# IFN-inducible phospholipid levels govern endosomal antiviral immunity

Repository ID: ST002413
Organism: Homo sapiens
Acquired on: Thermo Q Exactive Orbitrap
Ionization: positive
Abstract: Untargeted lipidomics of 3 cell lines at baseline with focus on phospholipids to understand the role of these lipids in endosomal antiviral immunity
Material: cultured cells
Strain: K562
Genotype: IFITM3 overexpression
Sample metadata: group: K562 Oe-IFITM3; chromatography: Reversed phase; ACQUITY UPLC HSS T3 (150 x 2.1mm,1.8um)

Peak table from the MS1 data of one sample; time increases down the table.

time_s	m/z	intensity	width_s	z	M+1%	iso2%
807	176.1436	3.4e4	5	-	-	-
807	137.0962	3.2e4	331	-	-	-
807	347.9591	3.1e4	4	-	-	-
807	361.3786	3.1e4	8	-	-	-
807	286.9570	2.7e4	6	-	-	-
807	223.0420	2.7e4	3	-	-	-
807	245.0291	2.6e4	6	-	-	-
807	227.9967	2.4e4	7	-	-	-
807	156.0094	2.3e4	5	-	-	-
808	198.0803	1.1e5	5	-	-	-
808	225.0026	1.0e5	5	-	-	-
808	219.1269	9.7e4	6	-	-	-
808	279.1479	9.5e4	5	-	-	-
808	288.9450	9.1e4	5	-	-	-
808	216.0533	8.0e4	6	-	-	-
808	155.9954	7.2e4	6	-	-	-
808	202.0925	7.0e4	6	-	-	-
808	183.0100	6.8e4	6	-	-	-
808	157.9746	6.7e4	5	-	-	-
808	133.1356	6.6e4	9	-	-	-
808	180.9786	6.5e4	6	-	-	-
808	290.9436	6.3e4	3	-	-	-
808	245.9716	5.9e4	4	-	-	-
808	408.2505	5.0e4	3	-	-	-
808	279.1848	4.8e4	5	-	-	-
808	260.0810	4.6e4	4	-	-	-
808	368.9507	4.3e4	4	-	-	-
808	258.1382	4.2e4	4	-	-	-
808	181.9790	4.1e4	5	-	-	-
808	279.1113	4.0e4	4	-	-	-
808	160.0067	4.0e4	6	-	-	-
808	265.0027	3.9e4	3	-	-	-
808	291.1901	3.9e4	8	-	-	-
808	241.1226	3.4e4	5	-	-	-
808	299.0091	3.4e4	4	-	-	-
808	247.0039	3.3e4	4	-	-	-
808	175.0643	3.1e4	3	-	-	-
808	445.9581	2.9e4	3	-	-	-
808	360.1500	2.9e4	6	-	-	-
808	278.1275	2.8e4	4	-	-	-
808	221.2369	2.4e4	8	-	-	-
808	255.2320	2.1e4	27	-	-	-
809	164.1283	1.0e5	5	-	-	-
809	184.0820	9.9e4	5	-	-	-
809	159.0329	9.7e4	5	-	-	-
809	140.0020	9.3e4	6	-	-	-
809	140.9957	9.0e4	7	-	-	-
809	260.1534	8.8e4	5	-	-	-
809	282.9494	8.2e4	5	-	-	-
809	197.0221	8.0e4	6	-	-	-
809	222.0052	7.1e4	5	-	-	-
809	181.0648	5.8e4	6	-	-	-
809	260.0065	5.5e4	4	-	-	-
809	202.9943	4.7e4	5	-	-	-
809	236.0424	4.4e4	5	-	-	-
809	241.0868	4.0e4	6	-	-	-
809	148.1121	3.8e4	15	-	-	-
809	158.0489	3.8e4	5	-	-	-
809	355.6895	3.8e4	9	-	-	-
809	351.0016	3.7e4	5	-	-	-
809	143.1543	3.6e4	213	-	-	-
809	244.1394	3.5e4	4	-	-	-
809	201.9756	3.3e4	5	-	-	-
809	259.0088	3.3e4	3	-	-	-
809	241.9732	3.2e4	3	-	-	-
809	162.1126	3.1e4	8	-	-	-
809	302.9742	2.9e4	3	-	-	-
809	177.0799	2.8e4	4	-	-	-
809	364.9523	2.8e4	5	-	-	-
809	157.9910	2.5e4	3	-	-	-
810	222.2199	7.6e4	8	-	-	-
810	239.9776	7.2e4	5	-	-	-
810	235.2220	6.0e4	9	-	-	-
810	154.1203	5.4e4	17	-	-	-
810	300.9463	4.4e4	12	-	-	-
810	202.9694	4.4e4	8	-	-	-
810	132.1315	4.3e4	8	-	-	-
810	433.0045	3.6e4	5	-	-	-
810	270.9568	3.6e4	11	-	-	-
810	156.0787	3.2e4	5	-	-	-
810	126.0891	3.2e4	5	-	-	-
810	136.9403	3.0e4	13	-	-	-
810	366.9757	2.9e4	5	-	-	-
810	220.9712	2.8e4	4	-	-	-
810	235.2186	2.7e4	8	-	-	-
810	141.1444	2.7e4	8	-	-	-
810	236.9280	2.2e4	4	-	-	-
810	546.9556	1.8e4	9	-	-	-
810	226.9880	8.2e4	5	-	-	-
810	134.1177	7.8e4	10	-	-	-
810	219.2068	5.1e4	8	-	-	-
810	246.9236	4.8e4	7	-	-	-
810	218.9434	3.4e4	11	-	-	-
810	144.9847	3.1e4	4	-	-	-
810	235.2779	2.9e4	8	-	-	-
810	313.0247	2.7e4	4	-	-	-
810	448.9784	2.4e4	7	-	-	-
810	141.1341	2.2e4	5	-	-	-
810	222.8790	1.9e4	4	-	-	-
810	331.9011	1.0e4	5	-	-	-
